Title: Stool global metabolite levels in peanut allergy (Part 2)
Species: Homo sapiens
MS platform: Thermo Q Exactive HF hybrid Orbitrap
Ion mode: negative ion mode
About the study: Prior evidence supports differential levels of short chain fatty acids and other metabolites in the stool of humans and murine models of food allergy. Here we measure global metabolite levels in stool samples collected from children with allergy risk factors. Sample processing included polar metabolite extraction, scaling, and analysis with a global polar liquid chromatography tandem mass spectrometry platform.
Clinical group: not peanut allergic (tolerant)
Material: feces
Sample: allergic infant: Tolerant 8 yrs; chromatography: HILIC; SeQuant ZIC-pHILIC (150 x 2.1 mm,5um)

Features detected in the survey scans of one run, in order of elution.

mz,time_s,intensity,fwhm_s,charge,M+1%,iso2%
90.0266,593,6.2e4,51,-,-,-
213.0879,595,2.0e5,17,-,-,-
341.1091,595,2.0e5,14,1,12,-
201.0764,595,1.5e5,12,-,-,-
254.0517,595,9.3e4,14,-,-,-
485.1511,595,7.8e4,106,-,-,-
193.0716,595,7.5e4,19,-,-,-
185.0450,595,7.2e4,14,-,-,-
154.0140,595,5.8e4,24,-,-,-
144.1024,595,5.8e4,10,-,-,-
123.9011,595,5.5e4,21,-,-,-
386.1308,595,5.0e4,15,-,-,-
253.0565,595,4.7e4,7,-,-,-
157.0501,595,4.5e4,22,-,-,-
169.0500,595,4.4e4,12,-,-,-
246.0981,597,3.2e5,10,1,12,-
174.0766,597,2.0e5,12,-,-,-
163.0244,597,1.8e5,24,-,-,-
258.0982,597,1.4e5,15,-,-,-
357.1040,597,1.4e5,17,-,-,-
495.1830,597,7.8e4,10,-,-,-
105.0185,597,7.5e4,17,-,-,-
316.1513,597,7.2e4,32,-,-,-
115.0391,597,5.9e4,18,-,-,-
204.0509,597,5.7e4,14,-,-,-
159.0295,597,5.4e4,6,-,-,-
96.9763,597,5.3e4,29,-,-,-
121.0400,597,4.9e4,9,-,-,-
293.0514,597,4.9e4,17,-,-,-
153.5527,597,4.6e4,12,-,-,-
292.1038,598,2.0e5,20,1,15,-
194.0429,598,2.0e5,15,-,-,-
379.1051,598,1.9e5,12,-,-,-
203.0920,598,1.6e5,11,-,-,-
206.1030,598,1.4e5,15,-,-,-
203.0557,598,1.4e5,17,-,-,-
224.0561,598,1.3e5,14,-,-,-
209.0451,598,1.1e5,14,-,-,-
220.1187,598,1.0e5,9,-,-,-
315.0934,598,7.6e4,11,-,-,-
323.0791,598,6.8e4,11,-,-,-
257.1139,598,6.7e4,15,-,-,-
164.0004,598,6.4e4,15,-,-,-
283.1036,598,6.2e4,22,-,-,-
445.1560,598,6.0e4,17,-,-,-
289.1038,598,5.9e4,28,-,-,-
187.0609,598,5.9e4,34,-,-,-
340.0898,598,5.8e4,15,-,-,-
125.0349,598,5.8e4,14,-,-,-
349.0946,598,5.7e4,15,-,-,-
229.1190,598,5.5e4,15,-,-,-
80.0107,598,5.5e4,63,-,-,-
413.1301,598,5.3e4,18,-,-,-
229.0827,598,5.2e4,20,-,-,-
278.0884,598,5.1e4,9,-,-,-
266.0782,598,5.1e4,14,-,-,-
327.0933,598,4.9e4,10,-,-,-
366.1157,598,4.8e4,15,-,-,-
261.1344,598,4.8e4,9,-,-,-
243.0992,598,4.8e4,11,-,-,-
229.1302,599,2.0e5,15,-,-,-
128.0709,599,1.6e5,16,-,-,-
172.1010,599,1.5e5,9,-,-,-
143.0342,599,1.1e5,12,-,-,-
228.0874,599,1.0e5,14,-,-,-
356.1211,599,1.0e5,15,-,-,-
305.1228,599,9.4e4,15,2,30,-
362.1569,599,9.1e4,13,-,-,-
91.0388,599,9.1e4,6,-,-,-
302.0878,599,7.5e4,18,-,-,-
273.1093,599,6.3e4,27,-,-,-
253.0827,599,4.9e4,11,-,-,-
352.1246,601,2.0e5,12,1,21,-
166.0340,601,1.7e5,13,-,-,-
243.0178,601,1.3e5,15,-,-,-
281.1142,601,1.0e5,16,-,-,-
248.0208,601,8.4e4,13,-,-,-
175.0243,601,7.5e4,54,-,-,-
359.1194,601,5.9e4,21,-,-,-
144.0659,601,5.5e4,29,-,-,-
259.1298,601,5.2e4,18,-,-,-
88.0394,601,4.6e4,7,-,-,-
344.1018,603,1.8e5,12,-,-,-
279.0721,603,1.4e5,45,-,-,-
345.1301,603,9.4e4,16,-,-,-
337.0776,603,7.9e4,15,-,-,-
385.0925,603,6.0e4,12,-,-,-
144.1024,603,5.3e4,9,-,-,-
204.0306,603,4.5e4,11,-,-,-
307.0671,604,3.0e5,46,1,14,-
232.0825,604,3.0e5,13,-,-,-
115.0756,604,1.3e5,11,-,-,-
288.0725,604,1.1e5,12,-,-,-
123.9013,604,9.8e4,18,-,-,-
173.0450,604,9.5e4,16,-,-,-
132.0660,604,9.0e4,22,-,-,-
366.1085,604,8.2e4,13,-,-,-
133.0864,604,8.1e4,27,-,-,-
248.0773,604,8.0e4,14,-,-,-
188.0926,604,7.5e4,8,-,-,-
